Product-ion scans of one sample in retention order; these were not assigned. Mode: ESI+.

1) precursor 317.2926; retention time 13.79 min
strong (>30%): 147.080 148.084 271.205
medium (5-30%): 88.076 95.086 109.101 123.117 215.143 243.211 253.195 270.279 273.220 297.258 315.195

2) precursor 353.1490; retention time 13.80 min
strong (>30%): 81.070 93.070 95.086 105.070 107.086 119.086 121.101 133.101 135.117 147.117 149.132 161.132 259.205 260.209

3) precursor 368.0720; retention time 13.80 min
strong (>30%): 67.055 81.070 93.070 95.086 107.086 109.102 121.101 133.101 366.233
medium (5-30%): 69.071 119.086 135.117 147.117 306.242

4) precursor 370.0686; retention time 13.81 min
strong (>30%): 67.055 71.086 81.070 93.070 95.086 107.086 109.101 121.101 133.101 135.117 147.117 149.132 268.263 277.216

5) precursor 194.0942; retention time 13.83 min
strong (>30%): 67.055 81.070 93.070 95.050 95.086 107.086 133.101 135.117 149.132
medium (5-30%): 79.055 81.034 159.117 167.070 177.127

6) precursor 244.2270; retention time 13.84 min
strong (>30%): 77.042 91.058 93.037 95.086 107.086 109.101 121.101 133.101 135.117 147.117 159.117 173.132 187.148 227.179

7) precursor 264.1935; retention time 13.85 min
strong (>30%): 67.055 79.055 81.070 83.086 93.070 95.086 107.086 109.101 119.086 121.101 135.117 200.143 262.145 262.179

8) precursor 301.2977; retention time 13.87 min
strong (>30%): 93.070 95.086 105.034 107.086 109.101 121.101 123.117 133.101 135.117 147.117 171.014 173.132 237.097 255.211

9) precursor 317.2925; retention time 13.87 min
strong (>30%): 109.101 147.080 270.279 271.205 273.219
medium (5-30%): 88.076 95.086 121.101 123.117 148.084 149.096 242.154 243.210 253.195

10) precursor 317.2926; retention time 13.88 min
strong (>30%): 88.076 109.101 147.080 148.084 149.096 253.195 270.279 271.205 273.218
medium (5-30%): 95.086 121.101 123.117 242.153 243.211

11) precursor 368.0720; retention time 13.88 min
strong (>30%): 67.055 81.070 93.070 95.086 105.070 107.086 109.101 119.086 121.101 133.101 147.117 219.174 275.200 366.232

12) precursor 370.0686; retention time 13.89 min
strong (>30%): 67.055 71.086 81.070 91.058 93.070 95.086 105.070 107.086 109.101 119.086 121.101 133.061 268.263 285.009

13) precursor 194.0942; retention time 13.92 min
strong (>30%): 67.055 81.070 93.070 95.050 95.086 107.086 133.101 135.117 149.132 167.070
medium (5-30%): 79.055 81.034 149.023 159.117

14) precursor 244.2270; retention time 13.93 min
strong (>30%): 91.058 93.037 93.070 95.086 97.065 107.086 133.101 147.117 149.132 159.117 173.133 185.133 187.148 227.179

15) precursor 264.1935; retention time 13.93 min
strong (>30%): 67.055 69.071 79.055 81.070 93.070 95.086 107.086 109.101 119.086 121.101 133.101 135.117 147.117 200.143

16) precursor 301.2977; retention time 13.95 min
strong (>30%): 95.086 109.101 121.101 123.117 133.101 147.117 171.014 173.132 199.148 237.097 255.211
medium (5-30%): 81.070 135.117 159.117

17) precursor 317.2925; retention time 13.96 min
strong (>30%): 88.076 109.101 147.080 149.060 149.096 150.112 253.195 255.210 270.279 271.205 273.221
medium (5-30%): 121.101 148.084 301.216

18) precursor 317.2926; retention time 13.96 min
strong (>30%): 88.076 109.102 147.080 149.060 255.210 270.279 271.205 273.221
medium (5-30%): 123.117 133.101 150.112 151.112 253.195 301.216

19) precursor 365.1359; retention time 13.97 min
strong (>30%): 81.070 93.070 95.086 105.070 107.086 109.102 121.101 133.101 135.117 147.117 149.132 159.117 161.133 363.214

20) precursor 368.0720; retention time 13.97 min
strong (>30%): 67.055 69.071 81.070 93.070 95.086 105.070 107.086 109.102 119.086 121.101 133.101 147.117 149.096 366.232

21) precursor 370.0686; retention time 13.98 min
strong (>30%): 67.055 71.086 81.070 91.058 93.070 95.086 105.070 107.086 109.101 121.101 147.117 268.263 285.009 368.249

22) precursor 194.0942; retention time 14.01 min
strong (>30%): 67.055 81.070 93.070 95.050 95.086 107.086 133.101 135.117 149.132 167.070
medium (5-30%): 79.055 91.055 121.101 159.117

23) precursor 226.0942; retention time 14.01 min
strong (>30%): 67.055 71.050 77.042 81.070 93.037 93.070 95.086 133.101 143.085 149.132 157.101 159.117 171.117 185.132

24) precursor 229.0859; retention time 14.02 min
strong (>30%): 95.086 109.101 133.101 159.117 173.132 227.179
medium (5-30%): 67.055 81.070 93.070 107.086 119.086 121.101 145.101 171.117

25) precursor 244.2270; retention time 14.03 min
strong (>30%): 95.086 107.086 109.101 121.101 133.101 135.117 145.101 147.117 159.117 173.132 185.132 187.148 227.179
medium (5-30%): 149.132

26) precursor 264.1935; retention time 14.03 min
strong (>30%): 81.070 95.086 262.143
medium (5-30%): 67.055 69.071 79.055 93.070 107.086 109.101 119.086 121.101 123.117 133.101 135.117

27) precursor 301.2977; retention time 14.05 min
strong (>30%): 109.101 123.117 145.101 146.104 255.210 299.200
medium (5-30%): 95.086 121.101 133.101 147.117 159.117 173.132 193.122 199.148

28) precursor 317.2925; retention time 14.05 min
strong (>30%): 256.263
medium (5-30%): 88.076 109.101 123.117 149.096 215.143 253.195 255.210 257.267 270.279 271.205 273.221 300.289 301.216

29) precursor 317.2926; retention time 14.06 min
strong (>30%): 256.263
medium (5-30%): 88.076 253.195 255.210 257.266 271.205 273.221 300.289
weak (<5%): 102.092 109.101 123.117 149.096 215.143 270.279

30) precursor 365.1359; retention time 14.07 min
strong (>30%): 81.070 95.086 107.086 109.101 119.086 121.101 133.101 135.117 147.117 149.132 159.117 161.132 189.164 201.164

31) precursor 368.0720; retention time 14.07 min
strong (>30%): 67.055 79.055 81.070 93.070 95.086 105.070 107.086 109.101 119.086 121.101 133.101 147.117 149.096 366.323

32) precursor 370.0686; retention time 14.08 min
strong (>30%): 67.055 71.086 81.070 91.058 93.070 95.086 105.070 107.086 109.101 119.086 121.101 133.101 147.117 285.009

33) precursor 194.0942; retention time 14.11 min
strong (>30%): 67.055 81.070 93.070 95.050 95.086 107.086 109.101 119.086 121.101 133.101 135.117 149.132 167.070 175.148

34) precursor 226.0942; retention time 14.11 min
strong (>30%): 75.027 77.042 81.070 83.050 83.086 91.058 93.037 95.086 133.101 143.085 157.101 171.117 185.132
medium (5-30%): 67.055

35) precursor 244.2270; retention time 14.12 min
strong (>30%): 88.076 95.086 107.086 109.101 121.101 133.101 135.117 147.117 159.117 169.035 173.132 185.132 187.148 227.179

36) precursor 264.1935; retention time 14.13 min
strong (>30%): 67.055 69.071 81.070 93.070 95.086 107.086 109.101 121.101 123.117 135.117 262.144
medium (5-30%): 79.055 119.086 262.254

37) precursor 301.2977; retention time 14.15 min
strong (>30%): 109.101 123.117 133.101 145.101 146.104 255.210 299.200
medium (5-30%): 95.086 121.101 131.086 147.117 171.014 173.132 199.148

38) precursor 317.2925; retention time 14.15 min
strong (>30%): 256.263
medium (5-30%): 88.076 257.266 300.289
weak (<5%): 102.092

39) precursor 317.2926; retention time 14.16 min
strong (>30%): 256.263
medium (5-30%): 88.076 102.092 257.267 300.289

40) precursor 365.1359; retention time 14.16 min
strong (>30%): 301.293 363.330
medium (5-30%): 81.070 95.086 107.086 109.101 133.101 147.117 159.117 257.267 291.195 300.289 302.296 363.214

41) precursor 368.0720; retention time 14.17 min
strong (>30%): 67.055 79.055 81.070 93.070 95.086 105.070 107.086 109.101 119.086 121.101 133.101 135.117 147.117 366.323

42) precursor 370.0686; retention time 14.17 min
strong (>30%): 67.055 71.086 81.070 91.058 93.070 95.086 105.070 107.086 109.101 121.101 133.101 135.117 147.117 285.009

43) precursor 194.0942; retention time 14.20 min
strong (>30%): 67.055 79.055 81.034 81.070 91.055 93.070 95.050 95.086 107.086 133.101 135.117 149.132 159.117 167.070

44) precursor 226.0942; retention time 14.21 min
strong (>30%): 59.032 73.047 75.027 77.042 91.058 93.037 143.085 157.101 171.117 185.132 186.222
medium (5-30%): 61.011 79.022 105.074

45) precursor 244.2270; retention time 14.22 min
strong (>30%): 58.066 76.076 88.076 95.086 107.086 109.101 121.101 133.101 135.117 159.117 173.132 185.132 187.148 227.179

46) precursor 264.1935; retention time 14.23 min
strong (>30%): 67.055 81.070 95.086 107.086 109.102 121.101 123.117 262.144
medium (5-30%): 69.071 93.070 119.086 133.101 135.117 149.132

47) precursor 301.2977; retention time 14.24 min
strong (>30%): 95.086 109.101 123.117 131.086 133.101 145.101 146.104 147.117 255.210 299.200
medium (5-30%): 159.117 173.132 199.148 255.174

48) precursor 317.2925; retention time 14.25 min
strong (>30%): 256.263
medium (5-30%): 88.076 257.266 300.289
weak (<5%): 70.066 102.092

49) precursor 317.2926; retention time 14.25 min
strong (>30%): 256.263
medium (5-30%): 88.076 257.266 300.289
weak (<5%): 102.092

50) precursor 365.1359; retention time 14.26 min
strong (>30%): 301.293 363.214 363.330
medium (5-30%): 69.071 81.070 95.086 107.086 109.101 121.101 133.101 147.117 159.117 257.266 291.195

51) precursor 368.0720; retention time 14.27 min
strong (>30%): 67.055 69.070 81.070 93.070 95.086 105.070 107.086 109.101 119.086 121.101 133.101 147.117 275.200 366.323

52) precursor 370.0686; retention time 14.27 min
strong (>30%): 67.055 71.086 73.047 81.070 91.058 93.070 95.086 107.086 109.101 121.101 285.009
medium (5-30%): 105.070 119.086 147.117

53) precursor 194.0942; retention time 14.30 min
strong (>30%): 67.055 79.055 81.034 81.070 93.070 95.050 95.086 107.086 133.101 135.117 149.132 159.117 167.070
medium (5-30%): 91.055

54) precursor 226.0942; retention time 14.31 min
strong (>30%): 75.027 77.042 91.058 93.037 105.073
medium (5-30%): 59.032 61.011 73.047 79.021 97.102 143.085 157.101 171.117 185.132

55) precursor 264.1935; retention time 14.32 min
strong (>30%): 67.055 81.070 93.070 95.086 107.086 109.101 121.101 123.117
medium (5-30%): 69.071 79.055 83.086 119.086 135.117 262.143

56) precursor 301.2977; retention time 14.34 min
strong (>30%): 95.086 109.101 123.117 131.086 133.101 145.101 146.104 147.117 173.132 199.148 255.175 255.211 256.263 299.200

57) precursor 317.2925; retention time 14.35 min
strong (>30%): 256.263
medium (5-30%): 88.076 102.092 257.267 300.289

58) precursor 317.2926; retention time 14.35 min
strong (>30%): 256.263
medium (5-30%): 88.076 102.092 257.267 300.289

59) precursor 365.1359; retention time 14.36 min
strong (>30%): 95.086 301.293 363.214 363.330
medium (5-30%): 69.071 81.070 107.086 109.101 133.101 147.117 161.132 257.266 291.195 306.242

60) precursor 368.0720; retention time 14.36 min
strong (>30%): 67.055 69.070 71.086 81.070 93.070 95.086 105.070 107.086 109.101 121.101 133.101 147.117 293.211 366.323

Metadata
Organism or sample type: Glycine max
MS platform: Q Exactive
Run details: method: positive ion mode, Q Exactive, MS2
Data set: Glycine max (soybean)-MS2
